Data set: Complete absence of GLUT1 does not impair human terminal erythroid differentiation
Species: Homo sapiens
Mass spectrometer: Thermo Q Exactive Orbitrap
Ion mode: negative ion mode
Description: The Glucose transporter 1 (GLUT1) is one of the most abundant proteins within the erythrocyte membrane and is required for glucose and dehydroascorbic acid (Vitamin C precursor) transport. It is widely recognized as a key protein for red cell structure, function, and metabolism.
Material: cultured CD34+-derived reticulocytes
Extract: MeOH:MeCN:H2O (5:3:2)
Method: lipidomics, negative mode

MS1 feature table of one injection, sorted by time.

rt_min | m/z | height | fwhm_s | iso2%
2.17 | 210.113 | 1.4e4 | 40 | -
2.17 | 148.051 | 1.3e4 | 3 | -
2.17 | 191.082 | 1.1e4 | 4 | -
2.18 | 664.066 | 9.5e4 | 4 | -
2.18 | 549.344 | 9.3e4 | 2 | -
2.18 | 653.369 | 5.4e4 | 2 | -
2.18 | 431.316 | 4.9e4 | 2 | -
2.18 | 803.072 | 2.9e4 | 5 | -
2.18 | 341.161 | 2.4e4 | 10 | -
2.18 | 408.252 | 2.3e4 | 2 | -
2.18 | 340.096 | 1.7e4 | 2 | -
2.18 | 213.124 | 9.9e3 | 5 | -
2.19 | 479.302 | 9.6e4 | 2 | -
2.19 | 552.331 | 4.3e4 | 5 | -
2.19 | 625.375 | 4.3e4 | 2 | -
2.19 | 269.140 | 2.0e4 | 3 | -
2.19 | 566.310 | 1.3e5 | 2 | -
2.19 | 573.344 | 3.4e4 | 2 | -
2.19 | 571.327 | 2.4e4 | 9 | -
2.19 | 817.157 | 1.4e4 | 3 | -
2.20 | 615.296 | 6.4e4 | 3 | -
2.20 | 624.316 | 6.1e4 | 3 | -
2.20 | 585.344 | 5.8e4 | 3 | -
2.20 | 613.033 | 5.8e4 | 3 | -
2.20 | 732.397 | 4.8e4 | 2 | -
2.20 | 482.349 | 3.7e4 | 2 | -
2.20 | 265.181 | 1.9e4 | 2 | -
2.20 | 422.328 | 1.2e4 | 3 | -
2.21 | 450.263 | 1.5e5 | 3 | -
2.21 | 463.219 | 2.9e4 | 5 | -
2.21 | 441.237 | 2.1e4 | 3 | -
2.22 | 225.186 | 1.4e5 | 5 | -
2.22 | 553.317 | 1.2e5 | 2 | -
2.22 | 621.305 | 7.5e4 | 3 | -
2.22 | 713.352 | 7.1e4 | 2 | -
2.22 | 460.245 | 6.6e4 | 8 | -
2.22 | 161.913 | 6.1e4 | 73 | -
2.22 | 941.457 | 4.7e4 | 2 | -
2.22 | 483.273 | 4.3e4 | 3 | -
2.22 | 771.433 | 2.5e4 | 2 | -
2.22 | 201.858 | 2.0e4 | 26 | -
2.22 | 277.145 | 1.4e4 | 5 | -
2.22 | 202.108 | 1.3e4 | 6 | -
2.22 | 164.071 | 1.2e4 | 7 | -
2.23 | 597.305 | 1.1e5 | 4 | -
2.23 | 166.039 | 7.0e4 | 3 | -
2.23 | 522.283 | 6.5e4 | 6 | -
2.23 | 234.150 | 6.4e4 | 2 | -
2.23 | 373.045 | 5.5e4 | 4 | -
2.23 | 150.008 | 5.3e4 | 2 | -
2.23 | 243.953 | 4.6e4 | 53 | -
2.23 | 151.005 | 2.8e4 | 2 | -
2.23 | 347.259 | 1.7e4 | 3 | -
2.23 | 221.081 | 1.7e4 | 18 | -
2.23 | 295.155 | 1.6e4 | 2 | -
2.23 | 163.060 | 1.3e4 | 5 | -
2.23 | 153.867 | 1.1e4 | 3 | -
2.24 | 291.197 | 7.3e4 | 2 | -
2.24 | 619.349 | 6.0e4 | 8 | -
2.24 | 683.323 | 5.3e4 | 2 | -
2.24 | 275.202 | 5.0e4 | 3 | -
2.24 | 639.263 | 3.5e4 | 2 | -
2.24 | 323.259 | 2.4e4 | 11 | -
2.24 | 378.221 | 1.6e4 | 5 | -
2.24 | 146.081 | 1.1e4 | 6 | -
2.24 | 211.929 | 1.1e4 | 4 | -
2.25 | 307.195 | 9.3e4 | 3 | -
2.25 | 509.327 | 5.7e4 | 2 | -
2.25 | 313.275 | 4.4e4 | 4 | -
2.25 | 592.326 | 3.5e4 | 3 | -
2.25 | 647.320 | 2.7e4 | 3 | -
2.25 | 425.328 | 1.8e4 | 4 | -
2.25 | 140.082 | 1.0e4 | 3 | -
2.25 | 200.858 | 8.0e4 | 44 | -
2.25 | 582.281 | 5.3e4 | 4 | -
2.25 | 421.203 | 4.2e4 | 2 | -
2.25 | 303.233 | 3.8e4 | 4 | -
2.25 | 601.339 | 3.4e4 | 2 | -
2.25 | 1116.213 | 1.7e4 | 44 | -
2.25 | 1177.179 | 1.5e4 | 7 | -
2.25 | 449.327 | 1.4e4 | 4 | -
2.25 | 167.070 | 1.4e4 | 3 | -
2.26 | 285.244 | 6.8e4 | 6 | -
2.26 | 768.448 | 4.8e4 | 3 | -
2.26 | 409.236 | 4.5e4 | 4 | -
2.26 | 429.286 | 4.2e4 | 3 | -
2.26 | 630.342 | 3.7e4 | 2 | -
2.26 | 424.178 | 3.4e4 | 2 | -
2.26 | 355.286 | 3.1e4 | 3 | -
2.26 | 136.056 | 2.7e4 | 2 | -
2.26 | 557.334 | 2.1e4 | 3 | -
2.26 | 491.317 | 2.0e4 | 2 | -
2.26 | 216.853 | 1.4e4 | 33 | -
2.26 | 210.124 | 1.3e4 | 4 | -
2.26 | 270.146 | 1.2e4 | 5 | -
2.27 | 425.258 | 1.1e5 | 2 | -
2.27 | 504.309 | 8.5e4 | 2 | -
2.27 | 469.284 | 7.1e4 | 2 | -
2.27 | 606.342 | 5.6e4 | 2 | -
2.27 | 513.310 | 4.0e4 | 2 | -
